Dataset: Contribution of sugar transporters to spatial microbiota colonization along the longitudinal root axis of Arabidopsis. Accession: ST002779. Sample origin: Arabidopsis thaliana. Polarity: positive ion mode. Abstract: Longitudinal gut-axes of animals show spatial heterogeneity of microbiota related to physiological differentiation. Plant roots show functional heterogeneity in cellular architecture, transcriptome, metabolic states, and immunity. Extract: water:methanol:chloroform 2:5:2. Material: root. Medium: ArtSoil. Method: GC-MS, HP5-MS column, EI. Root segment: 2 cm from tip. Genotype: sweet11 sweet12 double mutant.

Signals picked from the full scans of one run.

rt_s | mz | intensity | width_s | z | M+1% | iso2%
965 | 319.1 | 8.6e3 | 5 | 1 | 32 | -
965 | 322.1 | 6.0e3 | 5 | - | - | -
965 | 262.0 | 3.2e3 | 4 | - | - | -
965 | 233.0 | 1.6e3 | 5 | - | - | -
965 | 248.0 | 1.5e3 | 4 | - | - | -
965 | 206.0 | 3.6e3 | 4 | - | - | -
965 | 273.0 | 2.0e3 | 4 | 1 | 26 | 22
966 | 119.0 | 2.1e3 | 8 | - | - | -
966 | 345.0 | 1.2e3 | 5 | - | - | -
966 | 305.1 | 3.7e3 | 4 | - | - | -
966 | 91.0 | 2.6e3 | 8 | - | - | -
966 | 230.0 | 1.6e3 | 4 | - | - | -
966 | 155.0 | 1.5e3 | 4 | - | - | -
966 | 191.0 | 6.5e3 | 3 | 1 | 21 | -
966 | 117.0 | 6.0e3 | 6 | - | - | -
966 | 219.1 | 5.3e3 | 6 | - | - | -
966 | 331.1 | 3.5e3 | 3 | - | - | -
966 | 157.0 | 2.8e3 | 5 | - | - | -
966 | 229.1 | 2.7e3 | 4 | - | - | -
966 | 249.0 | 2.6e3 | 5 | - | - | -
966 | 306.1 | 2.3e3 | 6 | - | - | -
966 | 291.1 | 1.6e3 | 4 | - | - | -
966 | 145.0 | 1.6e3 | 3 | - | - | -
966 | 129.0 | 9.0e3 | 4 | - | - | -
966 | 231.0 | 2.8e3 | 3 | - | - | -
966 | 321.1 | 2.6e3 | 4 | - | - | -
966 | 220.0 | 2.3e3 | 3 | - | - | -
966 | 332.1 | 2.0e3 | 3 | - | - | -
966 | 243.1 | 7.2e3 | 2 | 1 | 24 | 26
966 | 169.0 | 7.0e3 | 2 | 1 | 16 | -
966 | 271.1 | 6.4e3 | 2 | 1 | 23 | -
966 | 221.0 | 2.9e3 | 4 | - | - | -
966 | 143.0 | 2.3e3 | 7 | - | - | -
966 | 163.0 | 2.3e3 | 3 | - | - | -
966 | 203.0 | 1.7e3 | 3 | - | - | -
966 | 333.0 | 1.1e3 | 3 | - | - | -
969 | 289.0 | 1.3e3 | 2 | 1 | 33 | -
970 | 327.1 | 1.6e3 | 2 | 1 | 20 | -
974 | 101.9 | 1.1e3 | 6 | - | - | -
974 | 177.0 | 2.1e3 | 2 | - | - | -
974 | 271.0 | 1.2e3 | 1 | - | - | -
974 | 317.1 | 1.2e3 | 3 | - | - | -
974 | 215.0 | 1.2e3 | 2 | - | - | -
974 | 291.1 | 8.2e3 | 2 | - | - | -
974 | 205.0 | 6.8e3 | 2 | - | - | -
974 | 189.0 | 3.2e3 | 2 | - | - | -
974 | 206.1 | 2.6e3 | 2 | - | - | -
974 | 243.1 | 2.4e3 | 2 | - | - | -
974 | 190.1 | 2.4e3 | 2 | - | - | -
974 | 441.1 | 2.3e3 | 2 | 1 | 41 | 25
974 | 230.1 | 2.3e3 | 2 | - | - | -
974 | 161.0 | 2.2e3 | 2 | - | - | -
974 | 203.0 | 2.1e3 | 2 | - | - | -
974 | 456.1 | 2.0e3 | 2 | 1 | 36 | 23
974 | 419.1 | 2.0e3 | 2 | 1 | 43 | -
975 | 393.2 | 6.4e3 | 2 | 1 | 32 | 20
975 | 293.1 | 5.6e3 | 2 | 1 | 24 | -
975 | 292.1 | 3.2e3 | 2 | - | - | -
975 | 231.0 | 2.0e3 | 2 | - | - | -
975 | 304.1 | 1.7e3 | 1 | - | - | -
975 | 509.2 | 1.7e3 | 1 | 1 | 28 | -
975 | 157.0 | 1.6e3 | 3 | - | - | -
975 | 277.1 | 1.3e3 | 1 | - | - | -
975 | 116.0 | 1.2e3 | 5 | - | - | -
975 | 407.1 | 1.2e3 | 2 | - | - | -
975 | 145.0 | 1.2e3 | 3 | - | - | -
975 | 344.1 | 1.2e3 | 2 | - | - | -
975 | 507.3 | 4.4e3 | 2 | 1 | 53 | -
975 | 143.0 | 2.9e3 | 2 | - | - | -
975 | 343.1 | 2.7e3 | 3 | - | - | -
975 | 151.0 | 1.2e3 | 3 | - | - | -
975 | 208.0 | 2.5e3 | 4 | - | - | -
975 | 417.0 | 1.5e3 | 3 | - | - | -
975 | 406.1 | 1.1e3 | 2 | - | - | -
975 | 369.1 | 2.5e3 | 2 | - | - | -
976 | 429.1 | 5.3e3 | 2 | 1 | 46 | -
976 | 415.0 | 3.7e3 | 2 | 1 | 38 | -
976 | 503.1 | 3.0e3 | 2 | - | - | -
976 | 295.1 | 2.6e3 | 2 | - | - | -
976 | 401.0 | 2.4e3 | 2 | 1 | 44 | -
976 | 342.0 | 2.2e3 | 2 | - | - | -
976 | 324.9 | 1.3e3 | 2 | - | - | -
976 | 505.1 | 1.2e3 | 2 | 1 | 36 | -
976 | 341.0 | 4.9e3 | 2 | - | - | -
976 | 326.9 | 2.2e3 | 2 | 1 | 33 | -
976 | 504.1 | 2.1e3 | 2 | - | - | -
976 | 431.0 | 2.1e3 | 2 | - | - | -
976 | 325.0 | 2.0e3 | 2 | 1 | 28 | -
976 | 208.9 | 1.8e3 | 3 | 1 | 25 | -
976 | 489.0 | 1.1e3 | 2 | 1 | 39 | -
976 | 460.9 | 1.4e3 | 2 | 1 | 35 | -
976 | 232.1 | 5.1e3 | 1 | - | - | -
976 | 358.1 | 3.2e3 | 2 | 1 | 38 | 10
976 | 233.0 | 1.7e3 | 2 | - | - | -
976 | 296.0 | 1.3e3 | 2 | - | - | -
981 | 132.0 | 2.6e3 | 3 | - | - | -
981 | 129.0 | 2.2e3 | 3 | - | - | -
981 | 145.0 | 1.4e3 | 2 | - | - | -
981 | 327.2 | 3.3e3 | 2 | 1 | 31 | 12
985 | 361.1 | 2.1e3 | 2 | 1 | 38 | -
986 | 319.1 | 6.0e3 | 2 | 1 | 26 | 13
986 | 205.0 | 3.1e3 | 2 | - | - | -
986 | 327.3 | 7.1e3 | 2 | 1 | 22 | 10
986 | 83.0 | 1.1e3 | 3 | - | - | -
988 | 291.0 | 1.2e3 | 2 | - | - | -
989 | 290.1 | 2.2e3 | 2 | - | - | -
990 | 202.0 | 1.6e3 | 2 | - | - | -
990 | 217.0 | 4.7e3 | 2 | - | - | -
990 | 316.1 | 4.7e3 | 2 | 1 | 33 | 18
990 | 301.0 | 2.1e3 | 2 | 1 | 22 | 15
990 | 218.0 | 1.4e3 | 3 | - | - | -
995 | 97.0 | 2.5e3 | 2 | - | - | -
995 | 229.1 | 1.6e3 | 2 | - | - | -
995 | 125.0 | 1.2e3 | 2 | - | - | -
996 | 157.1 | 5.2e3 | 2 | 1 | 13 | 13
996 | 155.1 | 2.4e3 | 2 | - | - | -
996 | 139.0 | 2.3e3 | 2 | - | - | -
996 | 83.0 | 1.7e3 | 2 | - | - | -
996 | 143.0 | 1.2e3 | 3 | - | - | -
996 | 111.0 | 1.7e3 | 3 | - | - | -
996 | 205.0 | 1.4e3 | 5 | - | - | -
996 | 247.1 | 1.1e3 | 2 | - | - | -
998 | 319.1 | 2.3e3 | 2 | - | - | -
1000 | 281.0 | 2.5e3 | 4 | - | - | -
1001 | 221.0 | 3.7e3 | 2 | 1 | 26 | 17
1001 | 295.0 | 1.9e3 | 1 | - | - | -
1001 | 369.1 | 1.2e3 | 2 | 1 | 40 | -
1001 | 125.0 | 1.3e3 | 2 | - | - | -
1002 | 213.1 | 1.2e3 | 2 | - | - | -
1002 | 157.1 | 7.8e3 | 3 | 1 | 15 | 12
1002 | 126.0 | 7.2e3 | 3 | - | - | -
1002 | 155.1 | 3.6e3 | 2 | - | - | -
1002 | 97.0 | 3.4e3 | 3 | - | - | -
1002 | 111.1 | 3.0e3 | 2 | - | - | -
1002 | 229.1 | 2.8e3 | 3 | 1 | 26 | -
1002 | 143.0 | 1.7e3 | 3 | - | - | -
1002 | 113.0 | 1.3e3 | 4 | - | - | -
1002 | 108.0 | 1.3e3 | 3 | - | - | -
1002 | 139.1 | 3.6e3 | 2 | - | - | -
1002 | 83.0 | 2.2e3 | 3 | - | - | -
1002 | 247.1 | 1.5e3 | 2 | 1 | 22 | -
1002 | 231.0 | 1.5e3 | 3 | - | - | -
1002 | 201.0 | 1.3e3 | 3 | - | - | -
1002 | 215.0 | 1.3e3 | 3 | - | - | -
1003 | 218.0 | 1.7e3 | 4 | - | - | -
1007 | 221.0 | 1.7e3 | 2 | - | - | -
1011 | 315.1 | 1.3e3 | 1 | - | - | -
1011 | 96.0 | 3.8e3 | 6 | - | - | -
1011 | 83.1 | 3.3e3 | 3 | - | - | -
1011 | 155.0 | 2.5e3 | 2 | - | - | -
1011 | 201.0 | 1.1e3 | 2 | - | - | -
1011 | 231.1 | 1.1e3 | 2 | - | - | -
1012 | 157.1 | 5.7e3 | 2 | 1 | 16 | -
1012 | 97.0 | 3.7e3 | 4 | - | - | -
1012 | 229.1 | 2.8e3 | 2 | 1 | 25 | -
1012 | 178.1 | 2.5e3 | 1 | - | - | -
1012 | 111.1 | 2.2e3 | 2 | - | - | -
1012 | 68.0 | 2.0e3 | 2 | - | - | -
1012 | 136.0 | 1.9e3 | 2 | - | - | -
1012 | 164.1 | 1.7e3 | 1 | - | - | -
1012 | 137.0 | 1.2e3 | 2 | - | - | -
1012 | 151.0 | 1.2e3 | 6 | - | - | -
1012 | 337.2 | 7.1e3 | 2 | 1 | 30 | -
1012 | 262.2 | 3.4e3 | 2 | 1 | 30 | -
1012 | 150.1 | 3.2e3 | 2 | - | - | -
1012 | 82.0 | 2.7e3 | 2 | - | - | -
1012 | 110.0 | 2.2e3 | 6 | - | - | -
1012 | 139.1 | 2.1e3 | 2 | - | - | -
1012 | 123.1 | 1.8e3 | 2 | - | - | -
1012 | 220.1 | 1.7e3 | 1 | - | - | -
1012 | 124.1 | 1.4e3 | 3 | - | - | -
1012 | 122.0 | 1.4e3 | 2 | - | - | -
1012 | 163.0 | 1.3e3 | 2 | - | - | -
1012 | 156.1 | 1.2e3 | 2 | - | - | -
1013 | 98.0 | 1.7e3 | 6 | - | - | -
1013 | 180.1 | 1.2e3 | 2 | - | - | -
1013 | 117.0 | 8.5e3 | 6 | - | - | -
1013 | 199.0 | 1.8e3 | 6 | - | - | -
1013 | 222.1 | 1.6e3 | 2 | - | - | -
1014 | 339.2 | 6.5e3 | 2 | - | - | -
1014 | 340.2 | 2.5e3 | 2 | - | - | -
1014 | 185.0 | 1.7e3 | 2 | - | - | -
1014 | 160.1 | 1.7e3 | 2 | - | - | -
1014 | 402.2 | 1.1e3 | 2 | - | - | -
1015 | 337.2 | 2.3e3 | 2 | 1 | 36 | -
1015 | 262.2 | 1.7e3 | 2 | - | - | -
1015 | 159.0 | 1.2e3 | 3 | - | - | -
1015 | 164.0 | 1.1e3 | 2 | - | - | -
1015 | 108.1 | 5.6e3 | 2 | - | - | -
1015 | 81.1 | 5.5e3 | 3 | - | - | -
1015 | 136.1 | 2.0e3 | 2 | - | - | -
1015 | 163.0 | 1.9e3 | 2 | - | - | -
1015 | 218.1 | 1.6e3 | 5 | - | - | -
1015 | 178.1 | 1.2e3 | 2 | - | - | -
1015 | 92.0 | 1.1e3 | 3 | - | - | -
1015 | 95.1 | 7.6e3 | 2 | - | - | -
1015 | 93.0 | 6.4e3 | 2 | - | - | -
1015 | 67.0 | 5.5e3 | 2 | - | - | -
1015 | 80.0 | 4.7e3 | 2 | - | - | -
1015 | 107.0 | 4.1e3 | 2 | - | - | -
